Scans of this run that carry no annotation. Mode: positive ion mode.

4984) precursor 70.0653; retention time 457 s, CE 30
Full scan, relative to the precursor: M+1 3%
mz,intensity
68.0497,2
70.0653,100

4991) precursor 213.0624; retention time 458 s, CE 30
mz,intensity
100.0758,5
101.0792,12
195.0516,3
196.0594,9
213.0617,100

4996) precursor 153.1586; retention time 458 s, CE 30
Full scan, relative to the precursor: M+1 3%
mz,intensity
85.0285,7
153.1585,100

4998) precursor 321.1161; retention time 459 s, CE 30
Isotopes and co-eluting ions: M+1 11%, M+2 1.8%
mz,intensity
80.2750,1
321.1159,100

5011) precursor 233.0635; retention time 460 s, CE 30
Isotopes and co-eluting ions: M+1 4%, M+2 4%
mz,intensity
88.0758,1
233.0635,100

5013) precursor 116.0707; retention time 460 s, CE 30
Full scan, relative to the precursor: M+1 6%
mz,intensity
70.0653,100
116.0708,24

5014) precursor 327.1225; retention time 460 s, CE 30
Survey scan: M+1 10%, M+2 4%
mz,intensity
70.0653,14
116.0708,100
212.0590,40
327.1222,3

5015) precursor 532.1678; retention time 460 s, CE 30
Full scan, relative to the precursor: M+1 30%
mz,intensity
130.9775,6
234.0409,31
321.1158,100

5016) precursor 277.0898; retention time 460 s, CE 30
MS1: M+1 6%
mz,intensity
69.2691,1
277.0896,100

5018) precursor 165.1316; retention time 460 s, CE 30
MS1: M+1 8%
mz,intensity
85.0286,3
103.0391,16
105.1103,4
165.1315,100

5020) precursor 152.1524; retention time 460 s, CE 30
mz,intensity
152.1227,1
152.1522,100
152.1747,1
152.1810,1

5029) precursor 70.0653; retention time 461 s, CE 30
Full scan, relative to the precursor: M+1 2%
mz,intensity
68.0497,2
70.0653,100

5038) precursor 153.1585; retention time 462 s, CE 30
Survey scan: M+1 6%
mz,intensity
66.1156,20
68.1297,15
153.1586,100

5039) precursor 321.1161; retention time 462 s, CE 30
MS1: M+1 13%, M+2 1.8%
mz,intensity
216.1375,1
321.1160,100

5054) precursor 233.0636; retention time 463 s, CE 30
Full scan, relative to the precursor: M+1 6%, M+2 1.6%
mz,intensity
88.0756,1
233.0634,100

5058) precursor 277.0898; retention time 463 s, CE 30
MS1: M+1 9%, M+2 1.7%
mz,intensity
277.0896,100
277.1602,1

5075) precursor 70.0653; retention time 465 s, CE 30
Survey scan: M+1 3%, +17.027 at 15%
mz,intensity
68.0497,2
70.0653,100

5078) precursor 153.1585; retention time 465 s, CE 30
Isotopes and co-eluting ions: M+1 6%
mz,intensity
66.1156,19
68.1296,14
153.1586,100

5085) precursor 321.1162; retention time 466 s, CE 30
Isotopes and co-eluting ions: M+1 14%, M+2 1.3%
mz,intensity
80.2750,1
321.1158,100

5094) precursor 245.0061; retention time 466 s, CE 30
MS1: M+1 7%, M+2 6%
mz,intensity
52.0066,8
54.9447,8
72.0810,10
86.0961,12
102.0217,7
132.0659,11
160.9893,10
228.1072,19
242.2100,10
245.0059,100

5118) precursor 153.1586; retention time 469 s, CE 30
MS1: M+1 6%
mz,intensity
153.0662,1
153.1287,1
153.1585,100
153.1879,1

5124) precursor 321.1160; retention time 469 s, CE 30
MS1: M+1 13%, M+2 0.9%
mz,intensity
321.0261,1
321.1157,100
321.2041,1

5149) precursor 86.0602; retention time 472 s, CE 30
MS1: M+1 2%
mz,intensity
69.0336,4
86.0601,100

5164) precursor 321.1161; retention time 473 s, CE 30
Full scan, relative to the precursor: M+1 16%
mz,intensity
154.0863,1
321.1157,100

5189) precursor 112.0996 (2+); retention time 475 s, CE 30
mz,intensity
69.0449,1
70.0653,1
84.0684,3
84.0808,1
84.5785,10
98.0840,9
112.0996,100
125.1077,1
139.1229,2
166.1342,27
167.1382,2
168.1501,1

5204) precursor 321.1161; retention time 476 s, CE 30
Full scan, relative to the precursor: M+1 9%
mz,intensity
321.0263,1
321.1158,100
321.2036,1

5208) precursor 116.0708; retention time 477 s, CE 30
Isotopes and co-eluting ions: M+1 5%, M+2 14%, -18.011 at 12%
mz,intensity
70.0653,100
116.0707,25

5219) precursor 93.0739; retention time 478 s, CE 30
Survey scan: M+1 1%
mz,intensity
50.7551,3
77.9328,4
80.1653,4
82.0391,4
93.0740,100

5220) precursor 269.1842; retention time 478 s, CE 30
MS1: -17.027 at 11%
mz,intensity
93.0740,7
135.0957,100
156.0770,2

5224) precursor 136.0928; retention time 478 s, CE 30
mz,intensity
91.0773,4
93.0739,66
94.0772,100
118.0883,2

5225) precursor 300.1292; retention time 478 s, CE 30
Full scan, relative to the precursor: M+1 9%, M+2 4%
mz,intensity
90.0551,100

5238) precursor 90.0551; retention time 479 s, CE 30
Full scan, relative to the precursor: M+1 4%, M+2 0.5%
mz,intensity
63.1812,21
90.0550,100

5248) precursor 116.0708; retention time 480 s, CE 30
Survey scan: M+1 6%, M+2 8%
mz,intensity
70.0653,100
116.0708,26

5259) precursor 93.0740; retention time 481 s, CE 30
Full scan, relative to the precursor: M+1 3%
mz,intensity
58.9535,16
93.0740,100

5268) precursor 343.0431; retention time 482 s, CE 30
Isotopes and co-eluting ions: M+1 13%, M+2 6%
mz,intensity
70.0651,2
148.0976,2
200.0434,2
343.0429,100

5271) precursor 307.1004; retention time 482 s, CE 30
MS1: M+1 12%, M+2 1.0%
mz,intensity
307.0168,1
307.0335,1
307.1001,100
307.1832,1

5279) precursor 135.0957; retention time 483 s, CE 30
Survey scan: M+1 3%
mz,intensity
90.0742,2
93.0740,100
135.0957,72

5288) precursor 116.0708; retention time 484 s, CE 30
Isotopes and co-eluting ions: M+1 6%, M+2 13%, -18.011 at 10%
mz,intensity
70.0653,100
116.0708,27

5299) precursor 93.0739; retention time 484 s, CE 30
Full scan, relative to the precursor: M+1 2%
mz,intensity
93.0739,100

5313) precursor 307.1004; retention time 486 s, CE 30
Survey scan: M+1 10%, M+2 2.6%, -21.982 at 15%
mz,intensity
214.8070,1
307.1002,100

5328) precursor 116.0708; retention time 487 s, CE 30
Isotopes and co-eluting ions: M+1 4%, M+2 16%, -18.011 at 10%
mz,intensity
70.0653,100
116.0708,26

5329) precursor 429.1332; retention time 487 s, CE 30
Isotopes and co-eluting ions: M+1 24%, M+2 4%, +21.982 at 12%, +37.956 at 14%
mz,intensity
146.0601,100

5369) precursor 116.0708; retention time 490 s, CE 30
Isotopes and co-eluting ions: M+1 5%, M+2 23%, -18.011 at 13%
mz,intensity
70.0653,100
116.0708,26

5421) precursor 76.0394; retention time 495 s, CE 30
mz,intensity
59.0732,1
76.0394,100

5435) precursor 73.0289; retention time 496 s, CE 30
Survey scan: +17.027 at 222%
mz,intensity
55.0545,32
56.0580,100
56.5413,28
60.9152,24
73.0289,30

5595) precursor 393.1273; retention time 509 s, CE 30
mz,intensity
84.0445,18
101.0712,4
130.0500,72
147.0765,100

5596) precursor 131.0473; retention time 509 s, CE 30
mz,intensity
84.0445,28
85.0478,100
86.0318,5
103.0585,3

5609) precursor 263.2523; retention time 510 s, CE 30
mz,intensity
55.0123,50
81.0337,46
96.8800,50
105.1106,54
130.0495,71
147.0766,100
201.1320,48
222.2742,49

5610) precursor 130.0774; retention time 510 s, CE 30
mz,intensity
84.0445,100
85.0285,5
102.0553,3

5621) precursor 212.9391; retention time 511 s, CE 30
mz,intensity
70.0652,41
72.0809,47
124.8942,42
168.0646,41
196.0609,100
200.0523,42

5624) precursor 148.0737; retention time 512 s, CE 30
mz,intensity
84.0446,30
85.0478,87
92.9775,2
102.0750,4
103.0585,3
107.9561,2
130.0503,4
131.0537,100

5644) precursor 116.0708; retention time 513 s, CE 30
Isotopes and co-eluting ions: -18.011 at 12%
mz,intensity
70.0653,100
116.0708,27

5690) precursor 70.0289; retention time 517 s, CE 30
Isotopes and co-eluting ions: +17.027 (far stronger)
mz,intensity
53.0025,2
70.0289,100

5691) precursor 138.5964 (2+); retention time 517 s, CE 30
mz,intensity
54.0342,11
55.0546,27
60.0559,12
61.0109,28
72.0810,40
75.0265,11
84.0683,100
85.0762,11
87.0265,39
92.5816,31
98.0600,17
101.0420,12
105.5894,10
106.0815,79
106.5972,89
113.1074,14
114.1027,68
130.0829,15
131.1294,20
152.1071,15
153.1388,14
157.1087,30

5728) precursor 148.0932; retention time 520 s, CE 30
mz,intensity
84.0445,100
102.0550,31
130.0499,26

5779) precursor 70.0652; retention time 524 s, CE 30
mz,intensity
68.0496,2
70.0653,100

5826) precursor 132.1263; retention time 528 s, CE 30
mz,intensity
60.0559,41
61.0530,10
61.0591,10
72.0809,56
73.0842,100
98.0797,6
114.1027,3
115.1066,38

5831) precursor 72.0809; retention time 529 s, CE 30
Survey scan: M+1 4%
mz,intensity
55.0546,1
72.0809,100

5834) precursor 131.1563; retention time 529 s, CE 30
mz,intensity
60.0559,37
72.0809,100
97.0762,6
114.1028,30

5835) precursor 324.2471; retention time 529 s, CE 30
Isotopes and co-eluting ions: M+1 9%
mz,intensity
60.0559,8
72.0809,11
114.1027,8
131.1292,100

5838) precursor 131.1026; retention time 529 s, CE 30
mz,intensity
60.0559,37
72.0809,100
97.0761,6
114.1027,30

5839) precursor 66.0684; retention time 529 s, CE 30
mz,intensity
53.0390,4
55.0295,9
55.0546,100
56.0498,7
57.5553,4
60.0560,35

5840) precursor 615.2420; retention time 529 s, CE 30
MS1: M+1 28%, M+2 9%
mz,intensity
60.0559,9
72.0809,12
114.1027,9
131.1292,100

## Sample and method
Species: Arabidopsis thaliana
Instrument: Thermo Q Exactive HF hybrid Orbitrap
Sample: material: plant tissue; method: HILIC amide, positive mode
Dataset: Arabidopsis Nit1 knockout metabolomics
